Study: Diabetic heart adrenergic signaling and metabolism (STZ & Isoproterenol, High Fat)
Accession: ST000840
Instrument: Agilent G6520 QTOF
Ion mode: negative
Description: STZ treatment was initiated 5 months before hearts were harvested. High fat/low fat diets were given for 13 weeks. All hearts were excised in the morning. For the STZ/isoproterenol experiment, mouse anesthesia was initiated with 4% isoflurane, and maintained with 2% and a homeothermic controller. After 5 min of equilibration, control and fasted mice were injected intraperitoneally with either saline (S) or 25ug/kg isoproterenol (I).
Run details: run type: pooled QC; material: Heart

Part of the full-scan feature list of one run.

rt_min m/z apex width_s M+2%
2.72 159.093 8.3e2 13 -
2.74 301.006 1.6e3 16 -
2.74 401.085 1.0e3 24 -
2.74 411.091 8.6e2 12 -
2.76 283.095 1.4e3 9 -
2.76 258.908 9.8e2 21 -
2.76 820.562 9.3e2 20 -
2.76 322.978 8.7e2 19 -
2.76 864.457 8.6e2 11 -
2.77 172.948 2.3e3 27 -
2.77 850.469 2.0e3 19 -
2.79 165.065 1.0e3 22 -
2.79 152.027 8.8e2 23 -
2.79 168.975 8.8e2 16 -
2.81 193.059 2.2e3 40 -
2.81 191.063 8.5e2 21 -
2.82 200.045 1.9e3 24 -
2.82 143.038 1.0e3 17 -
2.82 465.116 8.2e2 7 -
2.84 582.344 2.9e3 15 -
2.84 110.018 2.6e3 29 -
2.84 304.049 2.2e3 34 -
2.84 640.172 2.1e3 12 66
2.86 598.188 3.4e3 15 -
2.86 547.242 1.6e3 16 -
2.86 886.522 1.4e3 36 -
2.86 552.287 1.3e3 7 -
2.86 579.239 1.1e3 8 -
2.86 495.100 8.1e2 13 -
2.87 578.228 2.6e3 11 -
2.87 600.199 2.6e3 16 -
2.87 271.084 1.2e3 27 -
2.87 604.197 1.2e3 11 -
2.87 391.269 1.1e3 27 -
2.87 838.516 1.1e3 21 -
2.87 303.053 8.6e2 8 -
2.87 1129.470 8.5e2 9 78
2.89 642.169 1.7e3 9 -
2.89 1087.484 1.3e3 9 42
2.89 1019.571 8.8e2 16 -
2.91 1047.520 2.2e3 11 -
2.91 968.457 1.2e3 8 -
2.91 946.474 1.0e3 7 -
2.92 560.218 2.6e3 11 32
2.92 606.260 2.1e3 13 -
2.92 1023.516 1.1e3 13 -
2.92 335.210 1.1e3 8 -
2.92 179.171 8.5e2 9 -
2.92 887.528 8.5e2 31 -
2.94 461.269 2.8e3 15 -
2.94 266.077 2.8e3 33 -
2.94 329.234 2.6e3 16 -
2.94 406.141 2.2e3 69 -
2.94 479.161 1.8e3 10 -
2.94 409.249 1.1e3 8 -
2.94 653.277 8.8e2 10 -
2.94 601.212 8.2e2 10 -
2.96 326.095 3.8e3 28 -
2.96 522.242 3.6e3 17 -
2.96 558.217 3.4e3 16 -
2.96 599.208 2.4e3 70 -
2.96 987.548 2.1e3 10 -
2.96 214.037 1.8e3 14 -
2.96 1048.519 1.2e3 11 -
2.96 576.196 1.1e3 14 -
2.97 1001.529 3.7e3 9 -
2.97 351.204 3.2e3 8 -
2.97 395.235 3.1e3 9 -
2.97 498.242 2.7e3 14 -
2.97 961.545 2.2e3 5 -
2.97 979.542 2.2e3 11 -
2.97 439.259 1.9e3 13 -
2.97 989.562 1.4e3 10 -
2.97 141.008 1.3e3 88 -
2.97 177.154 1.3e3 9 -
2.97 253.079 1.2e3 32 -
2.97 578.527 9.5e2 44 -
2.97 236.018 9.2e2 17 -
2.99 304.221 1.4e3 13 -
2.99 298.170 1.3e3 11 -
2.99 985.534 8.6e2 7 -
3.00 425.238 3.1e3 6 -
3.00 504.287 3.1e3 17 -
3.00 977.529 2.6e3 10 -
3.00 282.237 1.8e3 7 -
3.00 469.268 1.6e3 10 -
3.00 953.529 1.5e3 12 -
3.00 520.233 1.4e3 10 -
3.00 300.186 1.4e3 5 -
3.00 513.288 1.2e3 6 -
3.00 963.551 1.2e3 10 -
3.00 999.514 1.2e3 12 -
3.00 559.221 1.1e3 17 -
3.00 915.546 1.1e3 8 -
3.00 484.271 9.8e2 10 -
3.02 241.061 2.8e3 12 -
3.02 168.980 1.7e3 10 -
3.02 140.005 1.6e3 16 -
3.02 469.264 1.5e3 8 -
3.02 937.541 1.3e3 16 95
3.02 223.074 1.1e3 29 -
3.02 434.249 1.0e3 8 -
3.02 941.563 9.3e2 12 -
3.04 323.175 4.3e3 8 -
3.04 957.559 2.1e3 10 -
3.04 483.292 2.0e3 13 -
3.04 917.568 1.9e3 10 -
3.04 943.579 1.3e3 10 -
3.04 557.308 1.2e3 10 -
3.04 913.521 1.0e3 9 -
3.04 444.115 8.7e2 8 -
3.05 981.553 2.5e3 12 -
3.05 534.219 2.3e3 17 -
3.05 377.220 2.1e3 9 -
3.05 520.240 1.6e3 9 -
3.05 458.247 1.2e3 14 -
3.05 407.143 1.2e3 34 -
3.07 474.241 3.3e3 11 -
3.07 959.574 3.3e3 9 -
3.07 506.304 2.9e3 18 -
3.07 494.225 2.1e3 15 -
3.07 411.226 1.8e3 10 -
3.07 862.503 1.6e3 5 -
3.07 455.255 1.5e3 14 -
3.07 485.262 1.3e3 18 -
3.07 513.281 1.1e3 9 -
3.07 846.586 1.1e3 34 -
3.07 562.280 1.0e3 5 -
3.07 938.526 1.0e3 17 -
3.07 889.522 1.0e3 21 -
3.09 450.260 3.8e3 7 -
3.09 961.590 3.2e3 8 -
3.09 933.561 2.3e3 10 19
3.09 955.542 1.8e3 11 -
3.09 983.568 1.4e3 11 -
3.09 529.282 1.2e3 9 -
3.09 945.591 1.1e3 12 -
3.09 518.246 1.1e3 14 -
3.09 496.222 1.0e3 12 -
3.09 253.205 8.4e2 24 -
3.10 397.208 3.7e3 11 -
3.10 441.233 2.4e3 10 -
3.10 494.302 2.2e3 26 -
3.10 318.969 2.1e3 8 -
3.10 256.223 2.1e3 31 -
3.10 554.222 1.8e3 17 -
3.10 839.480 1.8e3 10 -
3.10 310.160 1.5e3 9 -
3.10 931.551 1.1e3 11 -
3.10 918.563 8.5e2 11 -
3.12 510.215 4.1e3 14 34
3.12 541.250 1.3e3 14 -
3.12 583.235 1.2e3 7 -
3.12 60.989 1.2e3 26 -
3.12 451.270 1.1e3 14 -
3.12 233.062 9.7e2 26 -
3.12 578.533 8.4e2 13 -
3.14 163.052 4.2e3 48 -
3.14 263.103 2.2e3 53 -
3.14 554.318 1.2e3 8 -
3.14 596.202 1.2e3 15 -
3.14 530.280 1.2e3 36 -
3.14 486.270 9.6e2 18 -
3.15 554.310 1.5e3 23 -
3.15 509.201 1.3e3 6 -
3.15 600.213 1.3e3 49 -
3.15 112.044 1.0e3 52 -
3.15 709.344 9.7e2 9 -
3.15 495.309 9.7e2 19 -
3.17 168.057 2.8e3 29 -
3.17 426.949 1.3e3 9 -
3.17 283.020 9.1e2 15 -
3.17 337.084 8.9e2 10 -
3.17 272.155 8.4e2 10 -
3.19 815.463 2.0e3 11 -
3.19 816.479 1.1e3 8 -
3.19 556.275 1.1e3 20 -
3.19 479.157 1.0e3 23 -
3.20 289.126 2.1e3 49 -
3.20 1186.111 1.2e3 9 -
3.20 592.843 1.0e3 47 -
3.20 653.279 8.9e2 10 -
3.20 820.543 8.1e2 8 -
3.22 569.232 1.4e3 9 -
3.22 269.040 1.4e3 16 -
3.22 794.529 1.0e3 17 -
3.22 227.188 8.5e2 31 -
3.24 213.113 2.8e3 46 -
3.24 492.311 9.5e2 8 -
3.24 637.186 9.2e2 31 -
3.24 813.482 8.2e2 22 -
3.25 268.970 3.7e3 10 -
3.25 850.479 1.2e3 18 -
3.25 146.019 1.0e3 88 -
3.25 223.073 9.5e2 10 -
3.27 110.028 1.4e3 38 -
3.27 385.122 1.2e3 7 -
3.27 251.117 9.5e2 8 -
3.27 208.060 9.1e2 22 -
3.27 260.057 8.9e2 9 -
3.29 812.483 1.5e3 28 -
3.29 558.307 1.1e3 33 -
3.29 465.121 1.0e3 15 -
3.29 824.498 8.5e2 15 -
3.30 303.190 2.3e3 10 -
3.30 492.325 1.6e3 18 -
3.30 836.510 1.4e3 23 -
3.30 337.081 1.1e3 42 -
3.30 555.226 9.2e2 21 -
3.32 369.108 3.6e3 16 -
3.32 435.224 8.8e2 9 -
3.34 912.530 1.9e3 24 -
3.34 848.498 1.7e3 14 68
3.34 418.282 1.3e3 11 -
3.35 184.007 1.8e3 14 -
3.35 371.108 1.3e3 10 -
3.35 197.018 1.1e3 17 -
3.37 434.220 2.8e3 11 -
3.37 446.317 2.2e3 10 -
3.37 445.349 1.9e3 30 -
3.37 588.407 1.4e3 13 -
3.37 260.060 9.9e2 21 -
3.37 778.496 8.3e2 23 -
3.39 820.575 1.1e3 12 -
3.39 736.494 9.0e2 32 -
3.40 283.016 1.3e3 20 -
3.40 318.993 9.9e2 28 -
3.40 523.267 8.5e2 10 -
3.42 590.422 2.1e3 13 -
3.42 399.238 1.8e3 13 -
3.42 914.521 1.4e3 30 -
3.42 620.579 1.0e3 9 -
3.42 223.083 8.7e2 9 -
3.44 143.035 1.8e3 28 -
3.44 410.219 1.2e3 20 -
3.45 862.525 3.5e3 42 -
3.45 820.490 2.3e3 12 -
3.45 323.155 1.7e3 15 -
3.45 844.499 1.7e3 22 -
3.45 913.544 9.9e2 13 -
3.45 355.098 9.7e2 12 -
3.45 824.514 8.9e2 18 -
3.45 339.094 8.2e2 22 -
3.47 258.062 3.1e3 55 -
3.47 839.508 2.5e3 34 -
3.47 846.585 1.4e3 40 -
3.47 560.412 1.1e3 13 -
3.47 556.292 8.5e2 15 -
3.47 685.572 8.3e2 10 -
3.49 602.423 3.5e3 14 -
3.49 409.292 3.0e3 11 -
3.49 1009.973 8.2e2 42 -
3.50 843.489 3.0e3 19 -
3.50 762.490 1.3e3 35 -
3.50 223.087 8.5e2 13 -
3.52 283.122 1.5e3 10 -
3.52 212.076 1.4e3 19 -
3.52 575.430 1.2e3 27 -
3.52 289.048 1.1e3 45 -
3.52 315.121 9.0e2 10 -
3.52 157.112 8.2e2 34 -
3.54 222.087 3.7e3 46 -
3.54 869.504 2.0e3 30 -
3.54 351.238 1.3e3 11 -
3.54 309.141 1.2e3 12 -
3.54 360.205 1.2e3 15 -
3.54 92.921 8.8e2 39 -
3.55 151.052 2.2e3 61 -
3.55 863.529 1.9e3 44 -
3.55 165.067 1.5e3 53 -
3.55 614.497 1.2e3 21 -
3.55 381.263 9.6e2 9 -
3.55 269.232 9.0e2 23 -
3.55 219.032 9.0e2 20 -
3.57 359.103 1.0e3 26 -
3.57 902.549 8.6e2 27 -
3.59 285.085 1.8e3 38 -
3.59 260.059 1.2e3 24 -
3.59 353.252 1.0e3 10 -
3.60 383.281 2.6e3 15 -
3.60 574.429 2.5e3 22 -
3.60 829.523 1.2e3 22 -
3.62 209.074 2.7e3 13 -
3.62 776.511 2.3e3 9 -
3.62 385.293 2.1e3 10 -
3.62 858.502 8.6e2 31 -
3.64 343.247 3.1e3 14 -
3.64 114.024 2.8e3 26 -
3.64 743.447 2.7e3 28 -
3.64 986.565 1.7e3 22 -
3.65 874.530 3.7e3 50 -
3.65 168.980 2.9e3 14 -
3.65 828.514 2.0e3 53 -
3.65 176.035 1.2e3 73 -
3.65 772.487 1.1e3 16 -
3.65 278.040 9.5e2 5 -
3.65 925.456 9.2e2 10 -
3.67 900.545 3.4e3 49 -
3.67 271.088 8.9e2 15 -
3.67 1121.984 8.1e2 47 -
3.68 313.225 2.0e3 12 -
3.70 860.516 3.9e3 33 -
3.70 959.616 1.8e3 27 -
3.70 193.112 1.6e3 17 -
3.70 410.131 1.1e3 37 -
3.70 847.592 9.5e2 21 -
3.70 711.918 9.2e2 26 -
3.70 535.306 8.3e2 11 -
3.72 409.220 3.4e3 16 58
3.72 922.461 2.5e3 47 -
3.72 175.139 2.5e3 17 -
3.72 875.532 2.0e3 38 -
3.72 249.172 1.8e3 13 -
3.72 733.372 1.8e3 15 -
3.72 286.246 1.6e3 14 -
3.72 744.454 1.4e3 17 -
3.72 479.162 1.1e3 18 -
3.72 132.084 9.2e2 28 -
3.72 351.229 8.6e2 9 -
3.72 163.140 8.5e2 12 -
3.73 229.184 2.9e3 17 -
3.73 135.110 2.3e3 16 -
3.73 616.439 1.6e3 19 -
3.73 219.126 1.6e3 19 -
3.73 512.310 1.3e3 19 -
3.73 369.232 1.2e3 10 -
3.73 163.063 1.1e3 13 -
3.73 735.386 1.0e3 18 -
3.73 351.216 9.7e2 11 -
3.73 147.110 8.6e2 14 -
3.75 924.462 2.6e3 30 26
3.75 677.433 2.2e3 12 -
3.75 369.102 2.1e3 19 -
3.75 349.201 1.8e3 8 -
3.75 679.450 1.5e3 12 -
3.75 960.617 9.9e2 16 -
3.75 413.235 8.7e2 10 -
3.77 191.170 4.1e3 16 -
3.77 539.259 2.6e3 23 -
3.77 219.129 1.5e3 17 -
3.77 121.095 1.1e3 17 -
3.77 153.083 1.1e3 14 -
3.77 681.462 9.6e2 13 -
3.77 762.503 9.3e2 12 -
3.78 815.511 3.8e3 47 -
3.78 923.464 1.5e3 30 -
3.78 161.124 1.1e3 16 -
3.78 410.136 1.1e3 7 -
3.78 987.568 1.0e3 24 -
3.80 511.306 4.4e3 16 -
3.80 316.224 2.3e3 7 -
3.80 177.155 1.9e3 21 -
3.80 407.243 1.2e3 11 -
3.80 401.154 1.2e3 14 -
3.80 513.321 9.5e2 13 -
3.82 387.187 3.7e3 10 -
3.82 361.294 2.3e3 14 -
3.82 794.514 1.6e3 11 -
3.82 653.432 1.5e3 11 -
3.82 846.573 1.4e3 12 -
3.82 389.204 1.2e3 10 -
3.82 397.216 1.1e3 7 -
3.82 289.052 1.1e3 12 -
3.82 1131.745 1.1e3 19 -
3.82 149.124 9.5e2 17 -
3.83 868.506 3.2e3 72 -
3.83 839.517 1.6e3 23 -
3.83 684.562 1.1e3 5 -
3.85 319.249 3.9e3 15 -
3.85 631.447 1.6e3 11 -
3.85 842.506 1.3e3 10 -
3.85 750.514 1.1e3 44 -
3.85 655.452 9.2e2 11 -
3.85 709.376 8.2e2 10 -
3.87 629.433 1.3e3 12 -
3.87 540.269 1.0e3 21 -
3.87 827.478 9.9e2 12 -
3.88 1130.745 1.1e3 22 -
3.88 120.032 1.1e3 50 -
3.88 633.461 9.7e2 10 -
3.88 146.073 8.6e2 9 -
3.90 340.197 2.0e3 20 -
3.90 231.200 2.0e3 18 -
3.90 299.244 1.4e3 17 -
3.90 606.438 1.2e3 6 -
3.90 630.439 8.7e2 8 -
3.92 324.283 2.0e3 15 -
3.93 801.483 3.3e3 18 -
3.93 1138.806 2.4e3 16 -
3.93 607.448 2.1e3 12 -
3.93 609.466 9.8e2 10 -
3.95 218.026 2.1e3 7 -
3.95 487.307 1.8e3 17 -
3.95 493.308 1.2e3 14 -
3.95 362.217 1.0e3 10 -
3.95 876.536 9.8e2 26 -
3.95 248.962 9.7e2 7 -
3.97 489.324 2.3e3 16 -
3.97 605.434 2.1e3 14 -
3.97 736.494 1.4e3 23 -
